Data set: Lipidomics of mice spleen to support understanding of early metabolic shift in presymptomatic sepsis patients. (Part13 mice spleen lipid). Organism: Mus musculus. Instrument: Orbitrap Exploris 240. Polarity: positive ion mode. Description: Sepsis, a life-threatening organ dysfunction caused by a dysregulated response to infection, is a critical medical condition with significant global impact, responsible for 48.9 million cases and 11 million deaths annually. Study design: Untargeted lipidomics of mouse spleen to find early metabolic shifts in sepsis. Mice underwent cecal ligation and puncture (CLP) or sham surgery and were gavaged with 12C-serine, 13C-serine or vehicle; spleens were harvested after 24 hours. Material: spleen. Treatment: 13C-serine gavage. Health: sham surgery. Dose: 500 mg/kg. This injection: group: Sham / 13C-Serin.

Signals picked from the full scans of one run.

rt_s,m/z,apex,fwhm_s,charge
882,1191.269,3.0e5,8,1
882,556.442,2.9e5,128,-
882,774.568,2.7e5,7,-
882,521.327,2.5e5,6,-
882,1416.278,2.0e6,32,1
882,1477.343,4.9e5,10,-
883,872.709,3.7e5,7,1
883,896.712,3.0e5,3,-
884,1358.312,2.1e6,21,1
884,998.309,8.8e5,3,1
884,1361.308,7.2e5,8,-
884,1200.410,6.7e5,4,1
885,966.263,2.0e6,3,1
885,996.310,8.0e5,4,1
885,1173.377,4.0e5,3,1
885,1172.375,3.2e5,3,-
885,1186.382,2.5e5,4,1
885,1064.428,2.7e5,3,1
886,1473.338,1.4e6,18,1
886,846.292,8.6e5,4,1
887,607.566,1.8e6,4,1
887,684.650,1.4e6,4,1
887,1472.339,9.6e5,32,-
887,341.305,9.3e5,4,1
887,670.635,9.1e5,4,1
887,715.546,6.4e5,4,1
887,625.577,5.8e5,3,1
887,1308.383,4.8e5,3,1
887,1288.103,4.0e5,3,1
887,709.528,3.8e5,3,1
887,698.665,3.7e5,4,1
887,705.518,3.4e5,5,1
887,1425.446,3.1e5,3,1
887,1043.245,2.8e5,5,1
887,1487.262,4.0e5,10,1
887,732.542,2.8e5,6,1
889,1213.292,2.9e5,5,-
890,1210.291,2.9e6,5,-
890,688.640,4.4e5,4,1
890,1234.323,2.8e5,7,1
890,1247.372,2.5e5,3,-
891,1368.183,2.6e6,4,1
891,1290.420,1.9e6,3,1
891,1304.428,1.5e6,3,1
891,1424.246,1.5e6,4,1
891,1160.184,1.1e6,3,1
891,1263.587,7.8e5,3,1
891,1263.544,7.0e5,3,1
891,1303.420,6.4e5,4,-
891,1284.326,6.2e5,6,1
891,634.649,5.9e5,4,1
891,1309.306,5.2e5,5,1
891,1289.406,4.2e5,3,-
891,908.792,3.6e5,3,1
891,1185.309,3.4e5,3,1
891,802.389,3.0e5,3,-
891,1176.213,3.0e5,3,1
891,1428.351,2.6e5,3,1
891,1287.189,2.5e5,3,1
891,202.078,2.4e6,5,-
891,1249.233,9.4e5,3,1
891,1159.183,8.9e5,4,-
891,998.306,5.3e5,3,1
891,1296.282,4.8e5,6,1
891,996.308,4.7e5,5,1
891,299.062,4.5e5,6,-
891,707.739,3.3e5,3,-
891,1486.258,2.6e5,10,-
891,759.231,2.4e5,9,-
892,1328.320,7.7e5,6,1
892,355.070,3.5e5,5,-
892,1273.244,3.0e5,6,-
892,1353.244,2.7e5,3,1
892,916.755,2.5e5,4,2
893,1205.350,6.1e5,3,-
893,1204.348,5.0e5,3,-
893,359.029,3.3e5,5,-
893,689.569,2.4e5,7,-
893,1279.333,2.3e6,4,1
893,1278.332,1.8e6,4,-
893,1036.341,8.0e5,4,1
893,1334.394,6.8e5,4,1
893,684.614,5.3e5,9,1
893,1483.382,3.2e5,3,1
894,688.601,4.2e5,4,1
894,1273.260,2.4e5,7,-
895,672.627,3.4e6,4,1
895,723.734,1.4e6,4,1
895,632.634,1.4e6,4,1
895,1412.372,7.0e5,15,1
895,964.338,2.9e6,3,1
895,918.298,4.3e5,3,1
895,1158.364,4.3e5,3,1
896,828.650,2.7e5,3,1
897,758.670,2.8e6,7,1
897,1364.279,2.6e6,5,1
897,744.654,2.4e6,5,1
897,738.549,1.3e6,11,1
897,732.617,1.2e6,6,1
897,788.678,5.9e5,5,1
897,1336.246,3.9e5,5,1
897,753.546,3.8e5,7,1
897,800.716,5.9e5,7,1
897,786.701,4.4e5,7,1
898,906.298,3.6e5,3,1
898,1396.364,3.5e5,5,-
898,1202.391,3.2e5,3,1
899,1398.266,2.6e6,15,1
899,817.610,1.8e6,4,1
899,1146.327,1.6e6,5,1
899,833.584,1.5e6,3,1
899,840.686,6.6e5,3,-
899,1339.302,5.8e5,6,-
899,854.704,5.3e5,3,-
899,816.603,4.1e5,4,-
899,1338.303,4.0e5,6,-
899,794.619,2.9e5,4,-
899,1343.291,2.4e5,8,-
899,1454.329,7.9e5,17,-
899,1275.430,6.8e5,3,1
900,1447.400,5.9e5,4,-
900,1274.429,5.0e5,3,-
901,1382.400,2.9e5,3,1
903,1455.330,1.0e6,17,1
903,1306.312,3.4e5,10,-
903,953.263,3.3e5,2,2
903,1138.442,3.2e5,3,-
903,1041.282,1.3e6,3,1
903,1040.282,1.1e6,4,-
903,1139.447,4.3e5,3,1
904,1296.350,6.1e5,11,1
904,804.737,3.7e5,3,2
904,652.661,3.4e5,5,-
904,359.029,2.7e5,3,-
904,1260.329,2.5e5,3,1
905,1364.436,1.3e6,3,1
905,1378.447,1.1e6,4,1
905,1337.200,4.0e5,3,-
905,1377.441,3.5e5,4,-
905,1354.410,3.0e5,3,-
905,355.070,2.6e5,4,-
905,838.671,5.7e5,4,1
905,920.311,4.8e5,4,-
905,1394.371,3.6e5,7,1
906,921.313,4.6e5,3,1
907,1340.301,1.3e6,15,1
907,1409.416,5.1e5,3,-
907,1279.367,5.0e5,3,1
907,1278.366,3.4e5,3,-
907,1305.312,3.0e5,10,-
907,1353.345,1.4e6,4,1
907,1352.343,9.9e5,3,-
907,1408.415,3.5e5,3,-
908,926.759,2.6e5,3,1
908,1414.975,2.4e5,4,1
909,1248.250,1.9e6,7,1
909,1254.245,3.3e5,6,1
910,1491.008,8.7e5,5,1
911,1440.991,1.4e6,5,1
911,1111.361,6.2e5,4,1
911,1110.360,5.2e5,4,-
911,1445.945,3.4e5,5,1
911,1474.340,6.0e5,5,-
911,1489.320,5.3e5,33,1
912,990.273,4.4e5,3,2
912,993.265,4.2e5,4,2
913,1038.357,1.9e6,3,1
913,1349.448,5.7e5,3,1
913,1348.449,4.0e5,3,-
913,590.624,3.2e5,4,-
913,757.648,3.0e5,6,-
913,936.823,2.5e5,7,1
913,1471.959,1.1e6,5,1
913,1449.980,6.2e5,4,1
913,675.591,4.5e5,3,1
913,670.635,3.0e5,3,1
913,691.564,2.4e5,3,-
916,841.247,1.1e6,3,2
917,906.850,2.6e5,5,1
917,1452.462,9.7e5,3,1
917,1438.456,7.6e5,4,1
917,1493.022,6.0e5,5,1
917,1190.283,4.2e5,6,1
917,1451.458,4.2e5,4,-
917,1488.318,3.7e5,21,-
917,1411.249,2.8e5,3,1
917,1410.201,2.8e5,3,1
918,1213.465,4.4e5,3,1
918,1188.284,3.5e5,6,1
918,1212.464,3.3e5,4,-
918,1432.360,2.7e5,7,1
919,1114.299,6.4e5,4,1
919,712.645,5.6e5,5,1
919,717.601,3.3e5,5,1
920,1427.370,8.0e5,3,1
920,1426.370,5.5e5,3,-
921,1027.283,3.9e5,4,2
922,994.329,3.3e5,5,1
924,870.697,2.8e5,3,1
925,1443.006,7.4e5,6,1
